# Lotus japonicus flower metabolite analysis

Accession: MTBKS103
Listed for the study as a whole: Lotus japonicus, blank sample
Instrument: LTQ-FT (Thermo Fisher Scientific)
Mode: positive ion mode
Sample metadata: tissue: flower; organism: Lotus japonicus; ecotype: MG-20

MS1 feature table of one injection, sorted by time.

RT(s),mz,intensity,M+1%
1972,504.280,2.2e4,-
1973,250.211,5.2e4,-
1975,261.133,6.8e4,-
1975,608.327,1.9e4,-
1977,349.182,2.2e4,-
1979,478.228,6.1e4,25
1979,436.124,2.4e4,-
1979,483.184,1.5e4,-
1980,250.208,4.4e4,-
1980,266.233,5.1e4,-
1980,461.202,1.6e4,-
1981,271.189,1.2e5,-
1981,373.260,1.8e4,-
1981,249.206,5.8e4,-
1982,394.280,1.9e4,-
1982,372.259,8.3e4,-
1982,285.211,7.7e4,-
1984,636.268,3.3e4,-
1984,305.155,4.0e4,-
1984,301.140,1.5e4,-
1984,1085.554,1.6e4,-
1986,373.261,1.9e4,-
1987,976.460,3.2e4,-
1987,294.260,2.1e4,-
1988,284.207,1.2e5,-
1988,346.259,8.5e4,-
1989,329.236,4.6e4,-
1989,351.214,1.6e4,-
1990,252.217,5.7e4,-
1992,249.206,5.2e4,-
1994,329.236,3.7e4,-
1995,816.423,2.3e4,-
1996,252.217,5.6e4,-
1996,266.233,4.7e4,-
1996,240.181,4.0e4,-
1996,457.207,1.9e4,-
1997,644.298,3.0e4,-
1997,492.244,6.6e4,26
1998,303.156,4.2e4,-
1998,650.339,1.7e4,-
1998,561.161,1.7e4,-
2001,260.113,3.5e4,-
2002,207.162,1.3e5,-
2002,695.404,2.1e4,-
2002,504.281,2.8e4,-
2004,239.147,6.7e4,-
2004,256.177,6.6e4,-
2004,295.267,4.9e4,-
2004,266.233,4.8e4,-
2004,293.211,2.2e4,-
2005,346.259,1.3e5,22
2005,249.206,6.1e4,18
2005,679.440,5.2e4,-
2005,700.375,4.4e4,35
2005,311.222,3.8e4,-
2005,974.505,2.9e4,-
2005,674.484,1.7e4,-
2005,374.290,1.7e4,-
2006,351.214,7.2e4,-
2006,240.181,3.8e4,-
2006,657.458,3.3e4,-
2006,569.293,1.4e4,-
2007,973.502,5.7e4,-
2007,683.349,3.6e4,-
2007,564.338,2.3e4,-
2008,725.359,2.5e4,-
2008,747.341,1.8e4,-
2008,742.386,8.9e4,41
2008,533.129,6.7e4,27
2013,271.188,9.0e4,-
2013,253.220,4.5e4,-
2015,249.206,5.6e4,-
2016,252.217,5.0e4,-
2016,260.113,3.7e4,-
2016,480.353,3.2e4,-
2016,445.316,3.1e4,-
2016,508.385,1.4e4,-
2017,344.228,6.2e4,-
2018,250.208,4.1e4,-
2018,301.141,2.4e4,-
2018,485.309,4.0e4,-
2019,295.267,9.5e4,-
2019,285.209,6.6e4,-
2019,249.206,5.3e4,-
2020,284.207,1.1e5,-
2020,600.301,1.3e4,-
2021,253.222,2.7e4,-
2023,252.217,4.9e4,-
2024,305.171,4.8e4,-
2024,266.233,4.1e4,-
2025,240.181,3.1e4,-
2029,207.158,1.3e5,-
2031,240.181,3.5e4,-
2032,294.260,1.8e4,-
2032,271.188,1.3e5,-
2033,568.369,1.6e4,-
2033,295.267,9.6e4,-
2033,755.405,1.6e4,-
2034,662.302,2.7e4,-
2034,533.332,2.0e4,-
2034,551.343,3.6e4,-
2034,260.113,3.3e4,-
2035,207.161,1.3e5,-
2035,253.219,3.4e4,-
2035,566.354,2.0e4,-
2035,957.506,1.6e4,-
2035,623.197,1.4e4,-
2036,256.174,9.9e4,-
2037,284.207,1.1e5,-
2037,973.537,6.9e4,-
2037,249.206,5.4e4,-
2038,285.208,9.3e4,-
2038,266.233,5.1e4,-
2039,261.130,7.9e4,-
2040,250.209,3.9e4,-
2040,252.217,5.1e4,-
2041,294.260,2.1e4,-
2042,240.181,3.8e4,-
2043,260.113,3.5e4,-
2044,391.284,1.7e4,-
2045,271.189,1.3e5,-
2045,301.141,4.0e4,-
2045,787.371,9.1e4,45
2045,394.189,2.6e4,55
2045,629.294,1.3e4,-
2046,482.332,5.3e4,-
2046,252.217,4.6e4,-
2046,974.541,3.9e4,-
2046,465.306,3.0e4,-
2046,628.290,4.2e4,-
2047,483.336,1.5e4,-
2048,239.151,7.8e4,-
2050,271.188,1.0e5,-
2051,642.306,1.6e4,-
2053,736.339,1.8e4,-
2053,742.386,1.5e4,-
2058,373.264,2.0e4,-
2058,295.267,4.5e4,-
2058,253.220,1.9e4,-
2059,252.217,4.2e4,-
2059,260.113,2.8e4,-
2060,249.206,5.5e4,-
2060,329.237,4.5e4,-
2062,632.279,5.1e4,-
2063,252.217,1.3e5,-
2063,277.138,2.2e4,-
2064,289.155,1.9e4,-
2064,294.260,1.8e4,-
2065,344.228,6.4e4,-
2065,285.209,5.1e4,-
2065,301.139,2.7e4,-
2065,260.113,3.0e4,-
2066,249.206,5.1e4,-
2067,266.233,4.9e4,-
2067,957.507,1.7e4,-
2068,432.224,1.6e4,-
2069,284.207,1.1e5,-
2071,432.282,3.0e4,-
2071,1083.538,2.3e4,66
2071,253.222,3.7e4,-
2072,256.174,8.0e4,-
2073,266.233,4.6e4,-
2073,240.181,3.1e4,-
2073,261.128,6.3e4,-
2075,252.217,5.1e4,-
2075,260.113,3.2e4,-
2076,294.260,2.0e4,-
2079,372.259,1.1e5,-
2079,416.285,2.7e4,-
2079,240.181,3.4e4,-
2080,271.188,1.7e4,-
2081,249.206,5.5e4,-
2083,284.207,1.1e5,-
2085,631.276,5.2e4,36
2085,756.348,2.8e4,-
2085,388.254,4.4e4,-
2087,578.317,5.4e4,26
2090,388.255,3.7e4,-
2090,1029.527,6.8e4,62
2090,266.233,4.6e4,-
2090,465.306,3.9e4,35
2090,482.333,3.3e4,-
2090,487.288,1.5e4,-
2091,277.139,2.3e4,-
2091,240.181,3.9e4,-
2092,256.174,6.1e4,-
2092,571.309,1.9e4,-
2092,1031.534,1.4e4,-
2093,284.207,1.2e5,-
2093,531.317,8.3e4,27
2094,566.354,1.1e5,28
2094,594.385,1.5e4,-
2095,305.156,4.1e4,-
2096,300.204,1.4e5,-
2096,285.209,6.1e4,-
2096,240.181,3.7e4,-
2098,775.323,2.0e4,-
2098,252.217,4.6e4,-
2098,774.321,4.3e4,76
2103,256.177,9.1e4,-
